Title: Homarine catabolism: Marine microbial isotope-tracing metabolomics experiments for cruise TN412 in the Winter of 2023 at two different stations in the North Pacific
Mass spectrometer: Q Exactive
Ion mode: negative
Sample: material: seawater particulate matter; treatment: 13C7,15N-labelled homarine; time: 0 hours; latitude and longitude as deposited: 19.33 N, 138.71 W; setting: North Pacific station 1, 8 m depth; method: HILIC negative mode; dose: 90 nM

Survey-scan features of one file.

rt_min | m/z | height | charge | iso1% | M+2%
2.35 | 98.955 | 9.7e4 | - | - | -
2.35 | 145.051 | 8.0e4 | - | - | -
2.35 | 94.992 | 5.5e4 | - | - | -
2.35 | 130.998 | 3.6e4 | - | - | -
2.35 | 207.102 | 3.5e4 | - | - | -
2.35 | 148.025 | 3.2e4 | - | - | -
2.35 | 159.066 | 3.1e4 | - | - | -
2.35 | 109.941 | 3.0e4 | - | - | -
2.36 | 239.113 | 2.2e4 | - | - | -
2.38 | 123.765 | 3.0e4 | - | - | -
2.39 | 90.970 | 4.7e4 | - | - | -
2.39 | 103.003 | 4.1e4 | - | - | -
2.39 | 417.976 | 3.4e4 | - | - | -
2.41 | 216.934 | 3.2e4 | - | - | -
2.42 | 312.012 | 7.8e4 | - | - | -
2.42 | 61.027 | 6.5e4 | - | - | -
2.44 | 74.024 | 2.6e4 | - | - | -
2.46 | 272.019 | 6.5e4 | - | - | -
2.46 | 440.861 | 3.8e4 | - | - | -
2.46 | 80.916 | 3.4e4 | - | - | -
2.47 | 61.005 | 4.1e4 | - | - | -
2.47 | 273.918 | 3.4e4 | - | - | -
2.47 | 63.991 | 3.0e4 | - | - | -
2.49 | 94.029 | 3.9e4 | - | - | -
2.49 | 207.945 | 3.5e4 | - | - | -
2.50 | 248.902 | 2.6e4 | - | - | -
2.52 | 61.001 | 2.2e5 | - | - | -
2.52 | 99.925 | 3.1e4 | - | - | -
2.53 | 214.081 | 1.8e5 | - | - | -
2.53 | 311.169 | 2.8e4 | - | - | -
2.55 | 377.983 | 7.4e4 | - | - | -
2.56 | 107.035 | 4.2e4 | - | - | -
2.58 | 118.926 | 2.3e4 | - | - | -
2.59 | 143.071 | 3.2e4 | - | - | -
2.59 | 72.008 | 3.2e4 | - | - | -
2.69 | 265.130 | 5.7e4 | - | - | -
2.69 | 162.902 | 4.9e4 | - | - | -
2.70 | 400.868 | 6.3e4 | - | - | -
2.72 | 61.017 | 6.0e4 | - | - | -
2.72 | 63.991 | 3.4e4 | - | - | -
